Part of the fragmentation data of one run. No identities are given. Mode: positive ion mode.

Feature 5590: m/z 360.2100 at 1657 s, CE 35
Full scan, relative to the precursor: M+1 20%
very strong (50-100%): m/z 213.1160
strong (20-50%): m/z 227.0667 / 350.8841
medium (5-20%): m/z 184.9812 / 147.9603
weak (0-5%): m/z 209.1656 / 338.1899 / 199.1697 / 342.1906 / 353.7696

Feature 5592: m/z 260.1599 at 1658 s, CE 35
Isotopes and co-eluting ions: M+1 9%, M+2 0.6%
very strong (50-100%): m/z 242.1616 / 243.0766

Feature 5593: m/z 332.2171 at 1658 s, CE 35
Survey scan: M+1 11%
very strong (50-100%): m/z 213.0775 / 314.1873 / 243.0252
medium (5-20%): m/z 227.0716 / 185.0733 / 323.2782
weak (0-5%): m/z 215.1494 / 201.1398

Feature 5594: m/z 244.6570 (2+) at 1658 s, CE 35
very strong (50-100%): m/z 389.2622
strong (20-50%): m/z 375.2522 / 371.3142 / 260.2839
medium (5-20%): m/z 235.8224 / 229.0682 / 198.1044 / 226.0229 / 221.5474

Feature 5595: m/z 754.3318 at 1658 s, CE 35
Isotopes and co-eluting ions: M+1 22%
very strong (50-100%): m/z 526.3819
strong (20-50%): m/z 639.4390
medium (5-20%): m/z 736.4667 / 371.2667 / 508.4331 / 737.5150
weak (0-5%): m/z 718.3130

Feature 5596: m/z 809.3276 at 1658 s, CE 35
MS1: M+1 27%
very strong (50-100%): m/z 791.3335
strong (20-50%): m/z 644.3210 / 662.2763 / 373.2693 / 773.3477
medium (5-20%): m/z 430.2480 / 545.3349 / 774.3290 / 626.3997 / 627.2604 / 792.4294 / 790.5806 / 380.2374 / 569.2095 / 646.3876 / 541.2234 / 581.4304 / 527.3723 / 609.4349
weak (0-5%): m/z 634.4107 / 398.1770 / 755.3358

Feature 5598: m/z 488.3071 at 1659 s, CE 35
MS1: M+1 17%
very strong (50-100%): m/z 260.1583 / 470.3047 / 318.2263
strong (20-50%): m/z 317.1809 / 357.3017 / 471.3171
medium (5-20%): m/z 453.3837 / 452.1879 / 389.2966 / 243.1288 / 229.0237 / 375.4405 / 478.9774 / 469.1538 / 244.2048 / 300.2680 / 339.2292 / 399.2378 / 341.0925 / 371.3235 / 262.1678 / 374.7541

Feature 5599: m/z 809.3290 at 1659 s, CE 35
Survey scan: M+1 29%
very strong (50-100%): m/z 791.4166
strong (20-50%): m/z 644.3577 / 662.3637 / 373.3126 / 430.2833
medium (5-20%): m/z 773.3796 / 545.3542 / 774.4037 / 790.7487 / 626.2758 / 627.3221 / 792.5389 / 541.2719 / 581.4061 / 380.1537 / 609.3481 / 755.6894 / 646.3722 / 645.3837 / 599.3818 / 527.2311 / 756.5474

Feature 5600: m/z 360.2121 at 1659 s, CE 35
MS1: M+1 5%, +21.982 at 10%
very strong (50-100%): m/z 213.0108
strong (20-50%): m/z 227.0433
medium (5-20%): m/z 185.1461 / 350.6792 / 342.2026 / 148.0085 / 209.1613 / 354.0575 / 351.3729 / 199.0457 / 313.7599

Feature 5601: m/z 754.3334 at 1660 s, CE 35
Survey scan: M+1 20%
very strong (50-100%): m/z 526.3104
strong (20-50%): m/z 639.3438
medium (5-20%): m/z 736.3798 / 737.4934 / 508.3486 / 371.2005

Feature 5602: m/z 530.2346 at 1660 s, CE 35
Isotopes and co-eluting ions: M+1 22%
very strong (50-100%): m/z 230.0727
strong (20-50%): m/z 331.1825 / 513.3071 / 512.2544
medium (5-20%): m/z 511.2836 / 332.2646 / 520.6600 / 521.5307 / 213.0835 / 301.2061 / 400.3387 / 415.3380 / 417.3481
weak (0-5%): m/z 398.2630 / 495.4205

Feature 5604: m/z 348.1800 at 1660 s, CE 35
very strong (50-100%): m/z 216.9972
medium (5-20%): m/z 330.1819 / 339.1939 / 281.2227 / 199.0608 / 189.1172

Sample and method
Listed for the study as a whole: food metagenome, blank sample
Acquired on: LTQ-FT (Thermo Fisher Scientific)
Sample: organism: food metagenome; food: Natto
Title: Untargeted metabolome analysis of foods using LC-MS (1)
